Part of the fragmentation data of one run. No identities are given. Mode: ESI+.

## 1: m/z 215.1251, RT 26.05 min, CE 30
strong (>30%): 215.125
medium (5-30%): 80.877 82.901 184.212

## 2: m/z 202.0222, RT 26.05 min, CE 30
strong (>30%): 179.006
medium (5-30%): 64.954 74.902 143.113 180.093 202.022

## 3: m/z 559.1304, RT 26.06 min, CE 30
strong (>30%): 214.089
medium (5-30%): 60.060 161.151 271.796 275.313 338.847 350.226 490.892 493.196

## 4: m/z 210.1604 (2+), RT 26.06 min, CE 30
strong (>30%): 168.077 210.159 214.290
medium (5-30%): 62.740 89.851 146.030 171.214 302.565 304.789 319.932 321.713 353.926 356.448 396.203

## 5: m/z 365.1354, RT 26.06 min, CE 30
strong (>30%): 365.135
medium (5-30%): 111.091 162.820 260.309 268.216 314.266

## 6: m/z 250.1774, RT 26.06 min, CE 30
strong (>30%): 59.077 82.941 100.977 101.932 171.799 250.179

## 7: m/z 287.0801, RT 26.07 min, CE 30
strong (>30%): 177.067 214.505 214.517
medium (5-30%): 51.696 52.208 76.516 128.449 199.736 234.798

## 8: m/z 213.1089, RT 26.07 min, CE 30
strong (>30%): 59.384 68.619 72.467 85.584 88.076 103.650 130.505 142.298 213.111
medium (5-30%): 50.675

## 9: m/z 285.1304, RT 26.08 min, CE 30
strong (>30%): 152.967 189.102 250.123 277.802 285.130

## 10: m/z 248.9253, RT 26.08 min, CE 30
strong (>30%): 202.894 213.121 213.133 225.909
medium (5-30%): 56.066 80.929 93.107 113.129 113.990

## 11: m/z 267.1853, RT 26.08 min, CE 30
strong (>30%): 161.997 183.092 185.903 214.878 267.185
medium (5-30%): 161.886 178.156 196.099 209.181 214.253 241.022

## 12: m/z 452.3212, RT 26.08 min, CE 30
strong (>30%): 210.249
medium (5-30%): 68.010 91.956 161.878 163.133 272.053 289.343 331.116 344.340

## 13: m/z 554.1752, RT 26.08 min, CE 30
strong (>30%): 50.057 56.972 85.097 112.982 125.116 132.002 290.902 317.754 388.855 457.392 458.324 473.158 552.231

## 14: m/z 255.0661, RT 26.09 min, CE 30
strong (>30%): 121.966 123.965 128.864 177.008 187.902 231.891 255.066
medium (5-30%): 73.944 120.159

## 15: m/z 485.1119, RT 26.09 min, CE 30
strong (>30%): 128.830 216.063 376.970 409.960 485.112

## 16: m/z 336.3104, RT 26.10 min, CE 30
strong (>30%): 54.960 61.957 84.993 89.060 184.950 273.950

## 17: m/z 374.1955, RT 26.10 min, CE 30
strong (>30%): 212.170 212.183
medium (5-30%): 67.041 71.890 192.215 206.931 250.816 311.086

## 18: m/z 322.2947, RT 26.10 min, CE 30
strong (>30%): 120.933 164.940 175.155 177.170 230.115 245.942 252.092 270.710

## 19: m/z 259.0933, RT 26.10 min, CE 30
strong (>30%): 59.089 69.910 85.048 98.874 105.895 110.025 161.891 259.095

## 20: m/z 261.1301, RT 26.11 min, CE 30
strong (>30%): 106.991 149.017 179.039 213.238 213.257 214.148 214.160 227.155 261.131
medium (5-30%): 209.248

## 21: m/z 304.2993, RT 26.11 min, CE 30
strong (>30%): 63.958 85.926 113.060 123.839 153.889 287.357

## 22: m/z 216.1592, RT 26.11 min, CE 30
strong (>30%): 86.037 95.907 175.029 193.022 216.159

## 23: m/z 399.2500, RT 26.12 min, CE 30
strong (>30%): 64.081 127.081 130.975 148.013 180.095

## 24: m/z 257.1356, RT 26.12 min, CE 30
strong (>30%): 212.558 212.571 257.136
medium (5-30%): 50.510 55.615 60.651 63.326 86.059 97.620 105.274 126.656 132.527 185.501 216.232

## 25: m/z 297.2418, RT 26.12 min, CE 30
strong (>30%): 212.310
medium (5-30%): 58.196 84.535 89.963 99.821 106.360 204.919 207.322 226.874

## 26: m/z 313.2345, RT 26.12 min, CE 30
strong (>30%): 66.040 95.902 109.849 139.966 176.208 233.003 304.314 313.235

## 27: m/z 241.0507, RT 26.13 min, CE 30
strong (>30%): 61.024 63.068 98.106 100.972 119.874 129.055 132.990 177.008 198.205 241.051

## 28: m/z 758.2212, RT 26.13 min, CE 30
strong (>30%): 130.139 172.051 214.018 214.090 214.102 253.277 715.538
medium (5-30%): 90.926 172.816 199.213

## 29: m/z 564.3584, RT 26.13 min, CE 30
strong (>30%): 60.995 77.044 141.155 242.253 376.400 417.887 455.122 501.226

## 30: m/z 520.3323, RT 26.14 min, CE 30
strong (>30%): 212.764
medium (5-30%): 61.950 64.013 77.006 90.128 101.046 276.095 287.747 298.752 371.681 403.740

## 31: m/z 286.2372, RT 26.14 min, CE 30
strong (>30%): 214.289
medium (5-30%): 51.147 55.944 60.783 64.173 77.388 122.592 145.815 163.747 165.719 170.451 192.350 229.375

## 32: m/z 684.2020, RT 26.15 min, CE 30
strong (>30%): 104.016 109.865 144.885 148.895 183.199 285.008 306.758 347.016 376.447 405.803 517.611 564.673 600.640 671.818

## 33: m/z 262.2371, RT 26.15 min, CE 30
strong (>30%): 90.977 244.893 262.237
medium (5-30%): 123.843 161.916 162.067 163.999

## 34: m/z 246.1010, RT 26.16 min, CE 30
strong (>30%): 56.913 62.910 65.933 91.066

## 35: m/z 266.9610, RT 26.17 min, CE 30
strong (>30%): 185.904 213.152
medium (5-30%): 54.017 98.984 183.092

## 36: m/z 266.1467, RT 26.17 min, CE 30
strong (>30%): 213.087
medium (5-30%): 73.037 141.849 221.126 259.806 266.147

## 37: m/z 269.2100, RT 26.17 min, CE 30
strong (>30%): 52.566 83.451 125.108 184.099 214.279 214.291 264.608

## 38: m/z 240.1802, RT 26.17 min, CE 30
strong (>30%): 212.233
medium (5-30%): 81.952 82.976 93.884 199.848 206.892 233.057

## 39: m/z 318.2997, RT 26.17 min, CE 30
strong (>30%): 89.120 212.022 318.300
medium (5-30%): 161.851

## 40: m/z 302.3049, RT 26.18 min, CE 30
strong (>30%): 96.063 182.080 195.076 212.858 261.108 302.304

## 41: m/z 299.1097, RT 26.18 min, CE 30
strong (>30%): 54.060 77.010 77.074 90.861 110.006 198.977

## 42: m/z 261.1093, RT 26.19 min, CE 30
strong (>30%): 261.109
medium (5-30%): 214.229
weak (<5%): 82.909 97.890 176.102

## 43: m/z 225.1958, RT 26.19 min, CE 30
strong (>30%): 89.903 125.071 201.898 225.196
medium (5-30%): 148.027 161.833

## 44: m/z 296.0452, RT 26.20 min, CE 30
strong (>30%): 104.034 132.958 237.129 267.842 273.227

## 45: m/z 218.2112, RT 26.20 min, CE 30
strong (>30%): 213.767 218.211
medium (5-30%): 60.072 83.060 97.877 213.779

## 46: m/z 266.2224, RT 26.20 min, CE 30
strong (>30%): 221.125 266.222
medium (5-30%): 57.056 70.988 106.850 178.225 192.836

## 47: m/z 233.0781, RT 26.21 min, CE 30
strong (>30%): 233.078
medium (5-30%): 61.985 78.903 120.981 122.924 207.834

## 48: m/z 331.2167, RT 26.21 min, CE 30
strong (>30%): 211.889 331.216
medium (5-30%): 211.879 326.377

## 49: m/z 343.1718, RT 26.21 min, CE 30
strong (>30%): 105.034 163.075 212.832 212.845
medium (5-30%): 52.052 67.009 69.984 85.072 137.894 145.034 243.143 315.075

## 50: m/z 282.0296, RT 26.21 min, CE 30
strong (>30%): 70.884 173.028 214.290
medium (5-30%): 51.393 52.808 64.256 107.112 124.788 138.251 168.402

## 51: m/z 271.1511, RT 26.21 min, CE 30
strong (>30%): 211.021 211.034 271.151
medium (5-30%): 104.009 122.943 202.099 203.252 229.104 240.165

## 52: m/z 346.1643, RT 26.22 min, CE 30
strong (>30%): 210.062 210.075
medium (5-30%): 54.066 73.066 79.113 83.996 86.039 114.123 220.002

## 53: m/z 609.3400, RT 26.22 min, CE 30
strong (>30%): 131.080 137.953 506.117 536.065 564.248

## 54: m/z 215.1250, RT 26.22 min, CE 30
strong (>30%): 215.125
medium (5-30%): 63.938 75.886 76.920 135.972 161.832 175.922 184.208 192.009

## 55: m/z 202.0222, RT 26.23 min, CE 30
strong (>30%): 179.006
medium (5-30%): 86.097 117.092

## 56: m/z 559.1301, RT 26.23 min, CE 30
strong (>30%): 214.167 214.180
medium (5-30%): 71.089 78.096 155.930 171.172 471.117 472.778

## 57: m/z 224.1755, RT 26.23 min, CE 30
strong (>30%): 224.175
medium (5-30%): 60.034 79.105 81.101 87.969 132.992 140.081

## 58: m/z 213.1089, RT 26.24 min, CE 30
strong (>30%): 58.047 59.064 88.076 109.060 187.128 213.111
medium (5-30%): 68.901

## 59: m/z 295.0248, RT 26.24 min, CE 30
strong (>30%): 212.741
medium (5-30%): 53.107 54.751 73.657 77.874 93.750 99.043 105.100 110.729 119.433 134.754 247.529

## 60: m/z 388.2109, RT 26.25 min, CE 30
strong (>30%): 74.103 89.060 107.081 144.052 190.045 346.735

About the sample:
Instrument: Thermo Q Exactive HF-X Orbitrap
Study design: Lipidomics of plasma lipoprotein fractions separated by size exclusion chromatography from transgenic mice carrying human PNPLA3 I148M or wild-type PNPLA3. The aim is to compare triglyceride abundance across VLDL fractions to assess VLDL secretion differences.
Run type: pooled QC
Method: reversed phase C30, polarity switching
Sample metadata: sec fraction: QC Pool; material: Blood (plasma); sample source: Plasma VLDL Fraction
Project: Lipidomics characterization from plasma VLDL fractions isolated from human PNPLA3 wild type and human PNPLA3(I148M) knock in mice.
